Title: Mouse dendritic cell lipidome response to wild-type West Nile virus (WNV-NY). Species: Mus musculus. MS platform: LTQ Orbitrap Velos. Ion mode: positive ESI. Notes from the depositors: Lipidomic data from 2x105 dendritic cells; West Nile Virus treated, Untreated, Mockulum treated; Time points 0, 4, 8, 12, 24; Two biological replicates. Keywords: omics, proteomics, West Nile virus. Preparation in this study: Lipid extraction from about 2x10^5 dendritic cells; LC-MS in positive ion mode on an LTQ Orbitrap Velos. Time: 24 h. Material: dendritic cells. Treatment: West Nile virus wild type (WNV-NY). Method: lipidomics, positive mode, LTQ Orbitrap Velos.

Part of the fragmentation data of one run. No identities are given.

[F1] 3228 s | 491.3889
strong (>30%): 473.465
medium (5-30%): 281.303 361.434 401.211 402.966 419.480 431.232 435.323 437.208 445.453 446.303 454.923 455.543 456.441 474.489
weak (<5%): 123.019 151.154 207.120 239.189 253.271 291.186 297.203 305.350 309.285 319.311 347.318 365.274 375.385 393.397 402.015 407.194 418.195 447.535 449.485 457.467 463.299

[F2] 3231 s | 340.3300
strong (>30%): 267.301 268.289 285.314 286.286
medium (5-30%): 83.104 95.122 97.109 98.136 109.102 111.113 123.128 137.115 138.100 151.144 247.245 248.240 249.275 250.290 265.254 266.303 284.308
weak (<5%): 96.106 110.106 112.136 124.123 125.167 139.103 152.171 153.126 165.140 179.196 195.245

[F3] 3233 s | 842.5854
strong (>30%): 506.353 624.312 783.701 824.812 825.709
medium (5-30%): 288.828 313.294 324.297 393.083 402.296 406.166 409.862 410.717 442.440 455.407 545.642 549.447 560.297 575.372 583.625 635.417 651.285 657.707 710.916 714.733 742.501 756.513 757.793 762.513 782.762 786.387 787.462 797.623 801.322 806.541 812.435

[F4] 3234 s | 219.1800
strong (>30%): 140.949
medium (5-30%): 107.052 111.105 123.050 149.124 151.183 153.199 158.928 163.091 191.181 201.096 201.900 203.202
weak (<5%): 98.957 176.112 186.906

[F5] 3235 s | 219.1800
strong (>30%): 141.047 201.170 203.169
medium (5-30%): 105.090 121.145 131.109 135.019 145.128 159.061 173.006
weak (<5%): 77.086 163.041

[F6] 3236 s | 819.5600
strong (>30%): 689.480 690.446 746.547
medium (5-30%): 633.558 634.417 688.661 745.602 763.504 802.344
weak (<5%): 577.364 578.242 602.413 744.385

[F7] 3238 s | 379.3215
strong (>30%): 311.157 361.342
medium (5-30%): 109.142 123.103 151.159 243.098 249.247 250.875 281.335 319.391 333.302 343.406 344.403 362.369
weak (<5%): 125.109 155.138 163.142 175.201 177.115 179.115 181.211 183.237 193.025 205.218 207.138 225.274 235.132 263.205 295.247 303.348 305.293 309.150 320.241 323.364 329.247 351.373

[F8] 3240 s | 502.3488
strong (>30%): 390.222 446.285
medium (5-30%): 334.159 502.348

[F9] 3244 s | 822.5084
strong (>30%): 386.185 604.377
medium (5-30%): 605.383
weak (<5%): 387.259 586.336 766.536

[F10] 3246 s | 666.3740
strong (>30%): 509.189 621.315
medium (5-30%): 271.208 279.117 335.180 433.158 453.126 565.252
weak (<5%): 215.145 223.054

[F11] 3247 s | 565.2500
strong (>30%): 215.145 223.054 271.207 279.116 282.281 310.313 377.094 453.126 509.189 565.252
medium (5-30%): 147.118 159.082 193.043 213.165 241.064 243.176 281.298 297.128 299.308 309.329 321.031 327.339 335.180 397.064
weak (<5%): 117.011 121.101 143.086 175.017 197.133 199.151 205.043 231.080 231.175 239.048 241.197 352.045

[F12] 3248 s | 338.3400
strong (>30%): 267.248 285.294 303.311 321.345
medium (5-30%): 95.131 111.149 123.083 125.131 137.146 149.136 268.209 322.378
weak (<5%): 128.127 167.188 177.157 181.216 191.246 198.164 223.254 226.190 227.193 240.270 282.333 283.269 296.310 304.263

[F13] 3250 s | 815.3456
strong (>30%): 184.075 195.038
medium (5-30%): 116.969 185.079 219.176 378.206
weak (<5%): 101.915 145.991 231.791 246.058 302.108 309.956 339.025 347.207 365.898 375.167 379.002 429.103 509.164 567.052 646.255

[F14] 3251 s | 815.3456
strong (>30%): 194.968
medium (5-30%): 184.055 219.154 552.433 596.284 621.406 630.586 686.528 770.597 797.777
weak (<5%): 283.242 553.217 559.564 597.449 609.340 629.870 658.501 673.557 674.622 752.812 759.606 796.651 798.759

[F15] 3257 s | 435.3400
strong (>30%): 417.391
medium (5-30%): 85.121 127.107 128.145 141.173 142.170 143.167 154.124 167.086 171.099 229.057 276.119 277.208 289.025 290.077 291.168 293.248 294.211 295.236 309.274 319.311 321.117 322.990 363.442 379.249 399.424 407.462 418.406
weak (<5%): 129.166 151.160 211.187 239.147 308.231 325.000 357.403 375.433

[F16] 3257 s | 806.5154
strong (>30%): 806.514
medium (5-30%): 184.075 370.177 588.346
weak (<5%): 152.008 195.038 219.176 241.158

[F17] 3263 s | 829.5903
strong (>30%): 219.107
medium (5-30%): 203.212 772.563 773.648 811.609 812.622
weak (<5%): 547.734 559.490 611.450 727.270 765.740 766.691 769.487 770.648 771.611 784.735 797.623 806.288

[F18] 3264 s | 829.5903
strong (>30%): 219.112
medium (5-30%): 203.161 773.558 811.120 811.818 812.717
weak (<5%): 269.266 312.357 560.435 611.452 635.459 716.617 717.443 769.491 770.424 771.683 783.693 784.528 785.398 794.650 801.981

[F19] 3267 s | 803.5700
strong (>30%): 219.176 220.179
medium (5-30%): 100.937 221.183 249.765 272.730 425.829 453.105 559.469 669.506
weak (<5%): 97.048 280.020 346.408

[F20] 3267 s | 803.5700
strong (>30%): 219.123 220.118 786.552
medium (5-30%): 203.135 204.070 221.102 561.587 730.471 785.867
weak (<5%): 205.155 674.440 729.363 784.745

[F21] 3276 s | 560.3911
strong (>30%): 526.543 544.534
medium (5-30%): 280.264 418.411 527.569 543.594
weak (<5%): 282.275 432.447 509.489 545.406

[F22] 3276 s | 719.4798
strong (>30%): 184.075
medium (5-30%): 162.189 185.079 416.737 454.708 540.874 659.353 710.891 715.509
weak (<5%): 146.129 158.063 273.699 308.902 431.679 548.894 632.386 646.961

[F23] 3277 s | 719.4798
strong (>30%): 184.103 578.699 663.473 701.697 702.617
medium (5-30%): 165.186 203.163 227.173 360.258 379.420 407.261 416.950 430.358 434.706 440.262 453.347 477.323 496.335 509.315 514.337 557.407 559.927 560.642 561.529 576.759 577.848 607.494 622.410 623.343 628.698 645.757 659.596 660.611 674.418 675.286 683.786

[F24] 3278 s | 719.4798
strong (>30%): 184.013 578.717 663.477 702.534
medium (5-30%): 184.840 243.167 374.213 411.277 443.292 447.687 451.290 481.361 492.260 511.175 512.392 529.432 560.547 561.437 566.274 573.737 577.634 586.584 607.345 621.605 629.371 639.685 645.667 646.526 647.879 659.404 676.063 683.759 689.540 699.984 701.233 710.953

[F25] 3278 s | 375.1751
strong (>30%): 263.049 319.112 375.175

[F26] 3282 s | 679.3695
strong (>30%): 379.276 621.592 661.670 662.483
medium (5-30%): 184.015 255.299 262.169 263.112 269.139 278.855 297.250 323.157 343.281 351.407 364.197 373.414 384.263 413.163 420.117 473.111 480.239 489.261 491.240 507.586 512.420 533.581 575.625 603.601 607.449 619.482 623.434 648.027 660.734
weak (<5%): 548.445 643.209

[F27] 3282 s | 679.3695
strong (>30%): 621.712 623.376 661.583 662.462
medium (5-30%): 184.113 262.781 271.093 277.339 279.110 321.068 322.105 373.442 382.316 394.263 419.514 443.525 444.365 447.465 469.438 484.572 536.528 539.392 561.221 577.209 579.905 591.716 594.691 605.619 607.779 633.528 643.713 644.700 647.698 651.551
weak (<5%): 663.487

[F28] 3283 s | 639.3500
strong (>30%): 345.149 401.212 433.157 583.253
medium (5-30%): 97.077 331.135 369.193 375.161 377.096 387.196 393.085 394.095 526.189 527.190 582.251
weak (<5%): 93.084 111.083 128.041 129.118 176.018 269.205 396.484 470.113 566.177

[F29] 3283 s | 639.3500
strong (>30%): 401.259 583.296 622.358
medium (5-30%): 387.187 433.142 582.324 621.352
weak (<5%): 331.355 527.342 567.560 581.424 604.445

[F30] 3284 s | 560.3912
strong (>30%): 417.394 525.493 526.474 543.500
medium (5-30%): 91.036 97.102 159.801 309.319 364.075 375.158 400.363 416.398 431.409 475.914 488.301 508.466 545.350 553.567
weak (<5%): 123.108 156.997 184.072

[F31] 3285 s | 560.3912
strong (>30%): 525.513 543.513
medium (5-30%): 417.457 508.556 526.503
weak (<5%): 281.338 416.490 431.503 433.460 542.711

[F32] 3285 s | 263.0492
strong (>30%): 245.230
medium (5-30%): 109.123 149.146 151.173 161.182 163.182 165.214 189.191 217.183
weak (<5%): 135.164 183.156 193.170 203.208 221.065 245.850

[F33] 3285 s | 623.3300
strong (>30%): 623.321
medium (5-30%): 433.157 434.161 435.163
weak (<5%): 147.118 148.121 189.165 190.168 223.053 239.049 244.999 246.003 279.117 280.118 295.111 296.115 321.032 352.173 377.094 378.098 379.099 416.190 510.198

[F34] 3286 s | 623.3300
strong (>30%): 417.192 567.287
medium (5-30%): 361.087 433.163 434.171 510.247 511.231 566.329
weak (<5%): 272.206 336.257 337.186 416.436 418.014 435.190

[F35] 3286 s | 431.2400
strong (>30%): 319.112 375.175
medium (5-30%): 98.985
weak (<5%): 208.955 210.952 263.049 361.030 431.237

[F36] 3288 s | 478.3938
strong (>30%): 478.398
medium (5-30%): 106.058 145.836 174.079 214.218 278.315 396.663 452.505 460.430

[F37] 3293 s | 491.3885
strong (>30%): 435.250 436.177 446.416 473.442
medium (5-30%): 253.213 281.302 401.419 403.214 419.313 433.383 437.457 449.454 455.182 474.416
weak (<5%): 165.063 189.139 206.029 239.139 249.292 267.024 279.106 293.937 305.314 319.254 361.415 379.245 407.352 413.493 417.493 420.326 434.333 447.393 453.140 459.415 463.472 483.023

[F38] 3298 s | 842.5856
strong (>30%): 624.488 625.402 824.510
medium (5-30%): 311.349 406.385 457.301 486.684 580.614 623.487 632.882 638.503 657.713 714.494 755.679 770.602 783.628 784.652 796.678 798.083 808.271 825.442
weak (<5%): 219.258 579.224 619.842 627.218 645.529 647.520 674.633 690.606 742.613 768.732 779.661 786.511 787.567 805.561 823.376

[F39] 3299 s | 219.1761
strong (>30%): 141.007 201.117
medium (5-30%): 81.050 121.080 149.170 161.121 191.182 203.123

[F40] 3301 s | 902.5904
strong (>30%): 486.557 592.392 648.467 704.366 770.700 884.655 885.648
medium (5-30%): 287.139 319.027 333.244 357.103 383.374 477.578 484.561 487.404 499.415 510.544 550.342 563.581 588.539 602.180 603.740 604.383 621.621 666.277 684.612 702.287 738.691 783.605 789.874 836.607 842.671 846.538 857.725 872.415 874.358
